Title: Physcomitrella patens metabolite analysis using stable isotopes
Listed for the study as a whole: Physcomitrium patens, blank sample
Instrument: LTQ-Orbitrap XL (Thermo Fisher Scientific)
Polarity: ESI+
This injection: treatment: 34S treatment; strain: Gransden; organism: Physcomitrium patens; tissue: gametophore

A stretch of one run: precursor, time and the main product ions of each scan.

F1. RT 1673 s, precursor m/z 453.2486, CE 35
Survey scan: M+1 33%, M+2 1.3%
207.1759:999
273.1590:834
197.0995:689
291.2381:590
189.1706:372
369.2690:222
435.3230:214
179.2265:188
151.1165:92
358.9676:56
235.0630:37
181.1999:37
161.1090:35
411.1541:28
443.8294:26
255.3119:25
417.3517:24
409.2353:22
215.1907:21
213.2001:19
211.1762:19
217.1751:19
305.3185:17
306.2719:16
135.1213:16
171.1292:15
237.1484:14
436.2992:14
133.1087:13
288.3192:13
287.1511:12
425.2947:12
145.1882:12
399.0345:11
315.2480:11
355.2152:11

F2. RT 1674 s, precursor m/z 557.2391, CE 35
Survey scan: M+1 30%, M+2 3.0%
420.2065:999
421.2599:214
394.2674:145
395.2846:30
538.2878:16
539.1882:15

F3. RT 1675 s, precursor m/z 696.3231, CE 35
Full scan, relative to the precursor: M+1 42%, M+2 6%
430.2723:999
652.3428:280
448.2888:140
678.2516:133
610.3658:123
559.2886:70
268.3128:58
412.3410:57
370.3720:39
307.2906:39
668.1741:39
325.2060:32
374.2880:30
265.2921:28
388.2064:27
283.1992:27
677.5417:25
687.0738:20
215.1481:17
240.0767:16
549.0814:15
634.3275:15
346.3474:14
239.2214:13
650.1177:13
660.2158:12
547.3015:12
269.2689:10
455.2333:10
567.2928:10
561.5053:10
250.2063:10

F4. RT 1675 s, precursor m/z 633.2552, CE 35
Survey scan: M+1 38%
615.1357:999
396.1843:141
496.2239:101
605.3437:45
466.2838:32
587.2500:21
589.3600:15
470.3250:14
624.1290:14
616.0391:11
472.3029:11
604.7406:10

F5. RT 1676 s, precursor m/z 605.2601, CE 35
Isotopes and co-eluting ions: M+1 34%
587.1801:999
398.2421:860
414.1990:381
468.1780:354
577.3986:260
586.3907:245
559.2230:219
339.1972:214
561.2754:144
357.2239:117
560.4312:92
438.2704:88
569.2363:73
452.0795:71
261.1653:64
277.2381:63
315.2540:61
426.1998:58
595.9360:49
321.2827:46
442.1619:38
440.2759:37
386.1390:37
576.7531:32
467.4555:30
411.2413:29
453.1974:27
422.3913:26
425.3308:26
303.2877:22
588.4149:22
450.1765:20
568.1283:20
543.2932:20
590.9122:19
424.2014:17

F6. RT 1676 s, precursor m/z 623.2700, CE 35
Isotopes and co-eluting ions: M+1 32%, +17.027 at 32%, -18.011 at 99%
605.2554:999
460.2798:151
357.2407:103
604.6193:99
486.2408:85
375.3130:83
339.2759:78
468.1065:38
577.1895:35
587.2608:35
579.3657:33
613.7313:25
485.3189:24
561.3376:24
442.1124:22
614.6509:17
393.2641:16
301.2593:15
429.1653:14
600.9329:14
411.3605:13
537.1644:13
595.2343:12
578.3694:11
237.1130:11
554.7126:10
283.2237:10

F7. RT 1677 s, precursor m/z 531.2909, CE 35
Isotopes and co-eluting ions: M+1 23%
513.1282:999
384.1594:384
514.1837:224
485.2282:132
247.1956:114
385.2139:100
402.2157:45
486.2708:41
366.1973:37
337.9999:35
495.2086:31
521.5764:24
487.2503:24
511.4606:21
444.1738:20
254.8930:19
522.3080:16
320.0427:16
494.4534:16
248.2329:15
496.2652:12
263.8964:12
467.1346:11
237.1832:11

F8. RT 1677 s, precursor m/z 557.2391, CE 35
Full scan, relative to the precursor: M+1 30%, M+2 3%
420.2363:999
394.2558:145
539.1503:16

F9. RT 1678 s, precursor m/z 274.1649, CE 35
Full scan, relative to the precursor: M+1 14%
148.0062:999
130.0628:287
255.9678:115
127.0505:80
196.1756:29
114.1471:29
101.9608:28
84.0797:23
158.0922:19
98.8916:16
257.0902:16
115.1200:14

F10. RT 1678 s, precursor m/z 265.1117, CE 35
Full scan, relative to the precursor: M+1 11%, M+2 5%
149.0863:999
122.1129:416
144.1384:205
247.1021:74
234.0491:65
237.2767:40
248.1069:33
207.1600:30
150.1347:22
223.0482:18
117.0101:14
235.0328:12
81.0141:10
181.1170:10

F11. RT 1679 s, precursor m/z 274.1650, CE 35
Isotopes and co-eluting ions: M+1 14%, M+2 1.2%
148.0730:999
129.9756:336
256.0683:99
114.0636:87
126.8771:86
149.0886:55
255.1172:37
257.1562:34
102.1121:30
84.0606:27
115.0810:19
131.1406:18
98.9128:13
187.0978:12
196.1967:11
157.9735:11

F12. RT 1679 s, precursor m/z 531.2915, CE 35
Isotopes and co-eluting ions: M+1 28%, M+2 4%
513.2459:999
384.1804:358
485.2917:131
402.2377:45
338.0789:39
495.1432:38
366.0575:31
444.2134:23
521.8457:22
255.1083:13
508.0114:13

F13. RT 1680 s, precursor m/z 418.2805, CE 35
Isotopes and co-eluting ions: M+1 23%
400.1917:999
382.3312:24
349.8164:13

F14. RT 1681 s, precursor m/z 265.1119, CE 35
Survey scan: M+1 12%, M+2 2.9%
149.0931:999
122.0425:349
144.0499:181
234.1556:69
247.1324:63
207.1626:32
248.1277:25
237.1404:20
255.9932:17
117.0990:12
223.1032:11
224.1872:11
156.0049:11

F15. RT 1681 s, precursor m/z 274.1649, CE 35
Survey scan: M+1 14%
148.0289:999
130.0016:309
126.8433:109
256.0196:98
114.0904:60
149.0808:55
257.0463:35
255.1666:29
102.0076:23
84.1110:23
131.1085:19
263.7134:15
115.1032:14
187.1591:13
196.1527:13
215.2215:11

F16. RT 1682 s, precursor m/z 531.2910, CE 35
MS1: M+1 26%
513.1171:999
384.2498:364
485.1897:130
495.1763:41
444.2026:41
366.0789:38
402.1019:35
521.6526:30
255.0878:20
516.9366:17
522.3737:16
338.2780:16
508.0176:15
237.2654:13
320.2354:13
467.2336:12
445.2892:12
247.2163:11

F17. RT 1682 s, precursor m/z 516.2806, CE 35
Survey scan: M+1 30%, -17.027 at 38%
498.2166:999
233.1352:181
497.5314:98
481.1772:62
499.0345:49
480.3630:42
215.1973:29
507.0551:26
251.2632:17
462.9568:12

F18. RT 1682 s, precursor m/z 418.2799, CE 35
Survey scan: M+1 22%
400.2267:999
349.8264:44
382.1817:24
408.9178:12

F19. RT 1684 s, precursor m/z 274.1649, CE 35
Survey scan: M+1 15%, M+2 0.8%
148.0256:999
130.0450:337
256.0318:101
114.1057:93
126.9019:78
257.0655:51
149.1250:46
255.0613:42
84.0792:30
101.9686:29
196.1483:19
115.0731:18
99.0213:17
131.0759:16
228.1406:12
187.0626:11
229.1552:11

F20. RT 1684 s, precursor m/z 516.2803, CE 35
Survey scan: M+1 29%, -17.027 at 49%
498.1540:999
233.2447:160
480.1164:38
481.0981:33
215.1712:28
499.1451:24
251.1765:21
462.7313:13
470.1934:10

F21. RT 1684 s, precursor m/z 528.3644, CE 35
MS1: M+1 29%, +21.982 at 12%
341.2102:999
510.2672:80
299.3041:21
509.4080:19
323.2296:16
518.8427:11
355.3422:11
384.3892:10

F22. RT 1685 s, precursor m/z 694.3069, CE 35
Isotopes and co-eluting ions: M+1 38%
428.2087:999
446.1204:599
676.1976:407
281.2071:219
650.4299:184
589.3203:152
571.1565:114
658.0277:105
685.0289:99
675.5095:97
341.2396:85
266.1817:75
323.3535:68
608.2607:61
410.2551:58
588.6172:58
547.1470:53
277.2116:45
263.1990:44
240.2040:44
207.2160:42
662.0330:41
649.6212:41
469.1306:41
299.3177:40
222.1042:40
372.1968:39
648.2448:38
543.1949:38
295.2694:37
672.7864:37
225.1940:37
305.3421:36
211.2366:34
308.1675:32
529.2720:32

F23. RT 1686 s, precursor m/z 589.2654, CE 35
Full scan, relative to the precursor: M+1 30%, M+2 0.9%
557.1907:999
558.2426:336
571.1768:51
570.3116:20
572.2516:12
437.2025:10

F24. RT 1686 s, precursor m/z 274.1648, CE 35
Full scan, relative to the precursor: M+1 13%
148.0131:999
130.0870:291
255.9686:128
126.8772:89
196.1439:50
114.1377:40
257.0685:26
101.9982:25
84.1088:22
98.9942:16
239.1581:12

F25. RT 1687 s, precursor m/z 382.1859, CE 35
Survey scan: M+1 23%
364.0831:999
217.1632:482
336.1890:461
235.2131:413
318.0944:200
244.1657:182
346.1588:128
148.1518:63
189.1496:60
130.0653:54
253.1845:37
338.3371:36
296.2729:34
121.0845:33
207.0699:30
199.1994:27
300.0495:24
139.0619:20
372.9407:20
226.0970:20
175.1174:18
250.2546:18
268.2058:17
252.3026:15
184.2312:13
313.2817:13
171.1729:11
365.0436:10

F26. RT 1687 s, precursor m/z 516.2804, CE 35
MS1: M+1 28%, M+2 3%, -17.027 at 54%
498.1295:999
233.2143:59
480.2890:28
480.9877:20
215.1781:10

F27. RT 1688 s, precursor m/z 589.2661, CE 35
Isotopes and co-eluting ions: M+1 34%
557.2320:999
558.2225:323
571.1897:25
437.2010:10

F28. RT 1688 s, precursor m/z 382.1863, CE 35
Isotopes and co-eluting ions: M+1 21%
364.0803:999
217.1092:546
336.2164:464
235.1082:460
318.1305:202
244.1315:194
346.1367:126
148.0895:70
189.2012:54
253.1537:45
130.0646:42
121.0090:41
372.7989:29
207.1972:28
191.0920:28
139.0738:25
199.1284:24
268.1691:23
338.1815:22
250.0784:22
226.1833:19
300.2704:19
296.1815:18
175.1739:17
252.3058:17
290.2015:15
328.1598:14
198.0225:12
184.1902:12
365.0347:11
173.1327:11

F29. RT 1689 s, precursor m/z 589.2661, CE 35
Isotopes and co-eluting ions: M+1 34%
558.1808:999
572.2096:24

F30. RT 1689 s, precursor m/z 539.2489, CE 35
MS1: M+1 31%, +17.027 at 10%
291.0953:999
273.1046:480
521.2059:419
503.0205:141
233.1948:121
520.4860:99
197.0998:74
530.1120:68
392.2787:67
455.2300:61
207.2389:60
189.2004:55
495.3206:38
231.2597:38
217.1345:33
481.1506:30
477.1232:25
494.2060:22
153.1629:19
213.2519:18
517.3542:17
187.2139:17
518.5814:16
453.0630:16
410.2120:16
442.0504:14
422.6527:14
376.3393:14
434.2480:13
445.1000:13
271.3168:12
173.2035:11
315.3094:11
418.3324:11
177.1552:10

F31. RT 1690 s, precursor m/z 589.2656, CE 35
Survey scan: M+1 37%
557.2896:999
558.2512:293
571.2222:27
570.4724:19

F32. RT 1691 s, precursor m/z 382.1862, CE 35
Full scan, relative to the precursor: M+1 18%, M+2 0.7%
364.1649:999
217.1136:509
336.1580:437
235.1184:436
244.2361:188
318.2862:144
346.0759:131
148.0516:72
189.1059:62
130.0823:47
338.2144:35
191.1503:34
253.2201:33
121.0896:33
199.2038:28
250.1242:23
207.1731:22
300.2049:19
290.1940:19
268.2692:17
296.3284:17
358.9720:16
139.0058:16
313.3178:15
373.2981:15
292.1009:14
226.2562:13
157.1717:13
184.0630:13
175.1067:12
365.3449:10
171.1853:10
228.2203:10

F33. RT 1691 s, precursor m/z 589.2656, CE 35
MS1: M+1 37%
558.2111:999
572.2122:33

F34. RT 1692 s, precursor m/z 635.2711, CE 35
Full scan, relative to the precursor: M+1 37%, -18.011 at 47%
617.1489:999
498.1265:107
472.1985:87
607.1435:85
626.0378:62
480.2506:56
589.2852:45
398.1413:16
599.2425:15
468.0671:14
454.3130:12

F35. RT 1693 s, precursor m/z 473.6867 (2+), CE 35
696.2586:999
251.0594:527
697.2693:296
253.0926:50
252.0314:46
454.1494:45
455.2608:27
694.3448:24
456.2393:22
698.2695:16

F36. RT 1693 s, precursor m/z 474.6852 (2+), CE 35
696.2629:999
697.2971:760
251.1037:185
253.0774:139
456.2668:101
698.3472:76
252.1739:49
559.3008:33
694.1951:33
438.2006:16
299.3333:10
465.0809:10

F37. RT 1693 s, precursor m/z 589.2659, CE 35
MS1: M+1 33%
557.2171:999
571.2978:60
437.1729:20
463.1698:13
421.1666:11

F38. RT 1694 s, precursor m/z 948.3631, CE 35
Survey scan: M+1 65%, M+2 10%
696.2725:999
697.3011:211
698.2274:100

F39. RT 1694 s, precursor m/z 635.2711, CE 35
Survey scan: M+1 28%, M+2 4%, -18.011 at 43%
617.1596:999
498.2570:100
472.2855:84
607.2729:82
626.0547:57
589.1420:38
480.2366:36
454.2625:22
599.2817:21
468.2347:15
398.2228:13

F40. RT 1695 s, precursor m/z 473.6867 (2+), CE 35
696.3400:999
251.1000:540
697.3150:300
695.7316:80
253.1550:65
454.2773:42
252.0694:42
455.2778:37
694.3215:30
456.1596:19
698.2304:18
225.0921:14
234.0967:11
